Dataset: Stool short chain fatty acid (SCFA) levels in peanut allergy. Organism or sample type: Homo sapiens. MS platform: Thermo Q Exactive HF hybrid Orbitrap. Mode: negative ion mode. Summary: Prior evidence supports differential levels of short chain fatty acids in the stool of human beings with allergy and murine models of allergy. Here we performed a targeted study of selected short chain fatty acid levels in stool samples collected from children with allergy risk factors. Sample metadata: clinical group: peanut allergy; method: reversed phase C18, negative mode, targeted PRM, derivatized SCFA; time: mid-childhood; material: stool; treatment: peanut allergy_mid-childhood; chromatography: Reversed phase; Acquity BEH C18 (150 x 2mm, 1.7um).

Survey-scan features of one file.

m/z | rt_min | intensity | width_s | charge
198.9222 | 6.70 | 1.2e4 | 64 | -
242.8745 | 6.70 | 7.0e3 | 4 | -
314.0995 | 6.71 | 2.3e4 | 3 | -
268.0940 | 6.71 | 1.7e4 | 3 | -
238.0466 | 6.71 | 1.4e4 | 3 | -
327.8593 | 6.71 | 6.0e3 | 9 | -
219.0446 | 6.71 | 7.3e3 | 13 | -
332.9322 | 6.71 | 6.4e3 | 5 | -
304.0706 | 6.72 | 8.9e3 | 2 | -
177.0397 | 6.72 | 5.9e3 | 10 | -
175.0179 | 6.73 | 7.7e3 | 32 | -
166.9259 | 6.73 | 7.3e3 | 12 | -
195.0046 | 6.73 | 6.1e3 | 23 | -
295.8817 | 6.73 | 7.1e3 | 15 | -
174.9141 | 6.74 | 9.5e3 | 3 | -
207.8773 | 6.74 | 9.2e3 | 3 | -
364.1993 | 6.74 | 7.8e3 | 2 | -
355.8620 | 6.74 | 6.2e3 | 3 | -
325.1844 | 6.74 | 6.0e3 | 14 | -
235.8613 | 6.74 | 2.4e4 | 3 | -
283.0011 | 6.74 | 6.5e3 | 11 | -
236.8776 | 6.74 | 6.2e3 | 9 | -
288.9365 | 6.75 | 7.7e3 | 28 | -
160.9819 | 6.75 | 6.9e3 | 7 | -
292.1304 | 6.75 | 2.6e4 | 3 | -
154.0136 | 6.75 | 1.4e4 | 4 | -
333.9381 | 6.75 | 7.0e3 | 7 | -
174.8283 | 6.75 | 6.3e3 | 8 | -
231.0084 | 6.76 | 6.7e3 | 8 | -
235.9899 | 6.76 | 2.4e4 | 2 | -
243.9467 | 6.76 | 9.1e3 | 65 | -
345.0380 | 6.77 | 7.2e3 | 29 | -
362.9411 | 6.77 | 6.9e3 | 44 | -
365.1103 | 6.78 | 1.0e4 | 3 | -
164.8353 | 6.78 | 5.9e3 | 3 | -
249.0321 | 6.78 | 1.0e4 | 5 | -
207.8771 | 6.78 | 8.8e3 | 6 | -
335.0999 | 6.78 | 8.2e3 | 2 | -
487.1699 | 6.78 | 6.8e3 | 2 | -
235.8613 | 6.79 | 2.4e4 | 3 | -
360.1395 | 6.79 | 1.3e4 | 2 | -
259.0361 | 6.79 | 1.2e4 | 2 | -
236.1037 | 6.79 | 6.6e3 | 2 | -
172.9289 | 6.80 | 6.0e3 | 5 | -
234.9834 | 6.80 | 6.0e3 | 8 | -
207.0506 | 6.80 | 6.6e3 | 10 | -
154.8975 | 6.80 | 6.1e3 | 16 | -
165.0297 | 6.81 | 8.9e3 | 4 | -
195.0244 | 6.81 | 7.7e3 | 37 | -
287.9127 | 6.81 | 7.4e3 | 28 | -
200.9190 | 6.81 | 6.6e3 | 14 | -
332.9322 | 6.81 | 6.5e3 | 4 | -
403.1737 | 6.81 | 6.1e3 | 2 | -
355.8620 | 6.81 | 5.9e3 | 3 | -
209.9206 | 6.81 | 1.4e4 | 3 | -
254.8920 | 6.81 | 6.6e3 | 3 | -
249.9637 | 6.82 | 8.6e3 | 63 | -
410.8127 | 6.82 | 6.3e3 | 3 | -
242.0136 | 6.82 | 7.6e3 | 1 | -
243.0091 | 6.83 | 7.0e3 | 31 | -
253.0658 | 6.83 | 7.3e3 | 4 | -
222.8988 | 6.83 | 6.0e3 | 2 | -
334.1411 | 6.84 | 6.5e3 | 2 | -
269.1031 | 6.84 | 6.3e3 | 5 | -
161.9020 | 6.84 | 6.1e3 | 2 | -
245.9886 | 6.84 | 6.7e3 | 10 | -
159.0653 | 6.84 | 6.6e3 | 3 | -
279.1099 | 6.84 | 6.1e3 | 2 | -
180.8120 | 6.85 | 8.6e3 | 5 | -
311.1688 | 6.85 | 1.1e4 | 18 | -
152.9959 | 6.85 | 1.1e4 | 8 | -
203.0132 | 6.85 | 9.5e3 | 10 | -
305.0230 | 6.85 | 8.4e3 | 6 | -
150.9335 | 6.85 | 6.3e3 | 4 | -
235.9900 | 6.85 | 2.7e4 | 11 | -
324.0836 | 6.85 | 1.0e4 | 2 | -
368.8897 | 6.85 | 9.4e3 | 59 | -
290.9910 | 6.85 | 8.9e3 | 16 | -
341.0041 | 6.85 | 8.4e3 | 45 | -
265.0105 | 6.86 | 8.5e3 | 11 | -
269.0417 | 6.86 | 6.5e3 | 1 | -
333.0179 | 6.86 | 1.1e4 | 3 | -
300.9022 | 6.87 | 1.7e4 | 106 | -
306.9969 | 6.87 | 1.6e4 | 4 | -
238.9944 | 6.87 | 1.6e4 | 10 | -
320.8908 | 6.87 | 1.2e4 | 4 | -
260.0043 | 6.87 | 1.2e4 | 12 | -
186.9136 | 6.87 | 8.1e3 | 4 | -
272.8989 | 6.87 | 1.2e4 | 18 | -
237.9071 | 6.87 | 1.2e4 | 2 | -
251.0145 | 6.88 | 1.6e4 | 11 | -
251.1480 | 6.88 | 1.5e4 | 3 | -
289.1201 | 6.88 | 1.3e4 | 3 | -
264.9343 | 6.88 | 1.2e4 | 4 | -
313.0315 | 6.88 | 9.1e3 | 10 | -
322.0217 | 6.89 | 2.7e4 | 4 | -
321.0315 | 6.89 | 2.3e4 | 3 | -
153.0518 | 6.89 | 2.2e4 | 5 | -
296.0886 | 6.89 | 1.3e4 | 3 | -
174.9138 | 6.89 | 1.2e4 | 18 | -
